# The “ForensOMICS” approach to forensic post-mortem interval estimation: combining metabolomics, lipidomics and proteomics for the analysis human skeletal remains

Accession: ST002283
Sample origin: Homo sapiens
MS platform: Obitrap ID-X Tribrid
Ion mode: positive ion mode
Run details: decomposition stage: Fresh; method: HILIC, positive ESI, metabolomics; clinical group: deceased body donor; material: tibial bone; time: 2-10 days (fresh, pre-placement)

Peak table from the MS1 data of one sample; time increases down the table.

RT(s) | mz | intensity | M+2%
376 | 254.1129 | 1.4e5 | -
376 | 271.1393 | 1.1e5 | -
376 | 258.1441 | 1.1e5 | -
376 | 865.5945 | 7.8e4 | -
376 | 187.1548 | 7.4e4 | -
376 | 833.6367 | 4.5e4 | -
378 | 218.0475 | 4.9e4 | -
378 | 887.6076 | 4.5e4 | -
378 | 731.4568 | 3.4e5 | -
378 | 522.9998 | 3.3e5 | -
378 | 756.0308 | 3.3e5 | -
378 | 621.3913 | 3.2e5 | -
378 | 599.3784 | 3.0e5 | -
378 | 537.6751 | 3.0e5 | -
378 | 508.3245 | 2.9e5 | -
378 | 155.0535 | 2.9e5 | -
378 | 775.4825 | 2.6e5 | -
378 | 608.3838 | 2.4e5 | -
378 | 797.4958 | 2.4e5 | -
378 | 577.3653 | 2.4e5 | -
378 | 753.9712 | 2.4e5 | -
378 | 799.5552 | 2.3e5 | -
378 | 821.5682 | 2.3e5 | -
378 | 283.1744 | 2.3e5 | -
378 | 904.6904 | 2.2e5 | -
378 | 820.0102 | 2.2e5 | -
378 | 548.3920 | 2.0e5 | -
378 | 505.8902 | 2.0e5 | -
378 | 577.7426 | 2.0e5 | -
378 | 550.4178 | 2.0e5 | -
378 | 879.6092 | 1.9e5 | -
378 | 592.7525 | 1.9e5 | -
378 | 533.3393 | 1.9e5 | -
378 | 493.9839 | 1.9e5 | -
378 | 555.3521 | 1.8e5 | -
378 | 327.2005 | 1.8e5 | -
378 | 816.6384 | 1.7e5 | -
378 | 478.9741 | 1.7e5 | -
378 | 511.3264 | 1.6e5 | -
378 | 567.6942 | 1.6e5 | -
378 | 580.4283 | 1.6e5 | -
378 | 721.5050 | 1.5e5 | -
378 | 553.0189 | 1.5e5 | -
378 | 771.0496 | 1.5e5 | -
378 | 526.4302 | 1.4e5 | -
378 | 423.2745 | 1.4e5 | -
378 | 778.5453 | 1.3e5 | -
378 | 482.4042 | 1.3e5 | -
378 | 728.5864 | 1.3e5 | -
378 | 949.7201 | 1.3e5 | -
378 | 864.0361 | 1.3e5 | -
378 | 621.7689 | 1.3e5 | -
378 | 467.3003 | 1.2e5 | -
378 | 489.3133 | 1.2e5 | -
378 | 744.5812 | 1.2e5 | -
378 | 861.6676 | 1.2e5 | -
378 | 583.0740 | 1.2e5 | -
378 | 192.1377 | 1.1e5 | -
378 | 740.4620 | 1.1e5 | -
378 | 371.2272 | 1.1e5 | -
378 | 300.2009 | 1.1e5 | -
378 | 843.5806 | 1.1e5 | -
378 | 907.5607 | 1.0e5 | -
378 | 754.4732 | 1.0e5 | -
378 | 866.0957 | 9.8e4 | -
378 | 886.0492 | 9.1e4 | -
378 | 594.9451 | 8.9e4 | -
378 | 393.2093 | 8.9e4 | -
378 | 820.5106 | 8.8e4 | -
378 | 464.6330 | 8.8e4 | -
378 | 842.5256 | 8.8e4 | -
378 | 568.4768 | 8.5e4 | -
378 | 349.1827 | 8.2e4 | -
378 | 695.5085 | 8.1e4 | -
378 | 469.3600 | 8.0e4 | -
378 | 572.9322 | 8.0e4 | -
378 | 424.3629 | 7.5e4 | -
378 | 669.7532 | 7.5e4 | -
378 | 204.1224 | 7.5e4 | -
378 | 902.6261 | 7.0e4 | -
378 | 626.3956 | 7.0e4 | -
378 | 945.6492 | 7.0e4 | -
378 | 392.7486 | 6.7e4 | -
378 | 773.6161 | 6.7e4 | -
378 | 627.1002 | 6.6e4 | -
378 | 646.9687 | 6.3e4 | -
378 | 666.1296 | 6.3e4 | -
378 | 584.4715 | 6.3e4 | -
378 | 697.4388 | 6.2e4 | -
378 | 422.3834 | 6.1e4 | -
378 | 261.1302 | 6.0e4 | -
378 | 509.3273 | 5.9e4 | -
378 | 102.1274 | 5.8e4 | -
378 | 651.4544 | 5.8e4 | -
378 | 930.0756 | 5.4e4 | -
378 | 518.3157 | 5.2e4 | -
378 | 583.7432 | 5.2e4 | -
378 | 370.7353 | 4.9e4 | -
378 | 184.1439 | 4.9e4 | -
378 | 504.3369 | 4.9e4 | -
